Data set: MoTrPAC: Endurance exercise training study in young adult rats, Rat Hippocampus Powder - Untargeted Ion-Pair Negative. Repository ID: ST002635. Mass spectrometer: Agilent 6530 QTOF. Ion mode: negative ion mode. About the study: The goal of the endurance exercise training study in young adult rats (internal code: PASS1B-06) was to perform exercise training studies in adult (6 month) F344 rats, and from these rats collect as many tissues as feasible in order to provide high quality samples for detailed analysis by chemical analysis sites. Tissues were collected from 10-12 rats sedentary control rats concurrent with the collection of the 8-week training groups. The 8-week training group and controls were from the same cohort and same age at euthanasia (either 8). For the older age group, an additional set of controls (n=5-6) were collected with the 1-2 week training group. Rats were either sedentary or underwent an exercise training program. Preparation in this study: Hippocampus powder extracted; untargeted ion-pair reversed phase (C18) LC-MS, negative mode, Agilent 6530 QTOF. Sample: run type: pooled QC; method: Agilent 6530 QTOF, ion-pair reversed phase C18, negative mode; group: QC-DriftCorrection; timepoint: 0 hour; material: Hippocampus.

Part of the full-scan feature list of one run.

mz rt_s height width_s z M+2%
133.014 561 4.3e3 4 - -
912.109 561 1.5e3 9 - -
1169.054 561 1.1e3 4 - -
1177.199 562 2.3e3 9 1 -
330.045 562 2.0e3 4 - -
1054.020 562 1.9e3 4 1 -
1197.046 562 1.6e3 6 1 -
644.029 562 1.0e3 9 - -
568.055 563 2.2e3 8 - -
778.048 563 1.9e3 8 1 -
823.083 563 1.9e3 9 - -
810.169 563 1.8e3 4 - -
664.973 563 1.6e3 5 - -
1096.048 563 1.5e3 16 - -
1010.074 563 1.3e3 5 1 -
602.041 564 1.0e3 13 - -
643.116 565 2.9e3 8 1 -
346.056 565 2.6e3 16 1 -
975.115 565 1.5e3 12 - -
726.030 565 1.2e3 11 - -
819.074 566 3.2e3 9 - -
994.115 566 2.2e3 7 1 -
841.058 566 1.7e3 10 1 -
1016.099 566 1.7e3 9 1 -
997.094 566 1.3e3 11 - -
954.123 566 1.0e3 7 - -
1036.319 566 1.0e3 10 1 -
535.038 567 4.0e3 8 1 -
742.114 567 1.9e3 7 1 -
582.053 567 1.3e3 7 - -
662.101 567 1.2e3 7 - -
912.119 567 1.1e3 8 - -
1024.125 567 1.0e3 7 - -
953.135 568 2.5e3 10 - -
563.087 568 2.5e3 12 1 -
931.161 568 2.3e3 6 - -
1038.082 568 1.4e3 13 - -
732.068 568 1.3e3 8 - -
890.135 568 1.3e3 7 - -
477.148 568 1.1e3 5 - -
302.100 569 4.2e3 6 1 -
521.106 569 3.1e3 13 1 -
782.141 569 2.5e3 11 1 -
88.041 569 1.1e3 15 - -
499.129 570 2.1e3 6 1 -
1044.096 570 1.5e3 11 - -
1195.144 570 1.2e3 5 - -
435.119 570 9.8e2 11 - -
580.058 571 2.0e3 11 1 -
543.086 571 1.4e3 13 - -
546.105 571 1.3e3 12 1 -
937.146 571 1.2e3 7 1 -
409.020 571 1.1e3 11 - -
686.123 572 3.8e3 9 1 -
1004.116 572 3.5e3 7 1 -
1000.110 572 3.2e3 6 - -
612.065 572 2.1e3 7 - -
759.113 572 1.9e3 8 - -
976.117 572 1.5e3 12 - -
505.062 572 1.4e3 9 - -
1026.096 572 1.4e3 6 - -
1177.152 572 1.3e3 6 - -
821.054 572 1.2e3 5 - -
491.028 572 1.1e3 7 - -
966.065 572 1.0e3 5 - -
998.094 572 9.9e2 12 - -
708.102 572 9.6e2 8 - -
1028.107 573 3.7e3 6 1 -
415.034 573 3.2e3 8 - -
740.117 573 2.0e3 7 1 -
907.071 573 1.4e3 5 - -
998.101 573 1.3e3 7 - -
831.076 573 1.3e3 7 - -
688.059 573 1.3e3 7 - -
1126.083 573 1.2e3 6 - -
1020.091 573 9.7e2 6 - -
960.126 573 9.6e2 3 - -
649.365 574 2.0e3 7 1 -
653.078 574 2.0e3 5 - -
130.051 574 1.9e3 13 - -
273.966 574 1.3e3 12 - -
710.040 574 1.0e3 7 - -
456.048 575 4.0e3 5 - -
387.043 575 2.5e3 14 - -
397.087 575 1.1e3 4 - -
974.105 576 2.0e3 7 - -
675.061 576 1.6e3 5 - -
478.029 576 1.6e3 5 - -
415.096 576 1.3e3 6 - -
1193.119 576 1.2e3 5 - -
450.030 576 1.0e3 6 - -
777.076 577 4.4e3 5 1 -
1147.147 577 2.8e3 4 1 -
983.996 577 2.7e3 10 1 -
497.102 577 2.6e3 7 1 -
1169.125 577 1.6e3 6 - -
996.089 577 1.5e3 4 - -
905.134 577 1.1e3 15 - -
1170.211 577 9.9e2 7 1 -
733.386 578 4.4e3 8 1 -
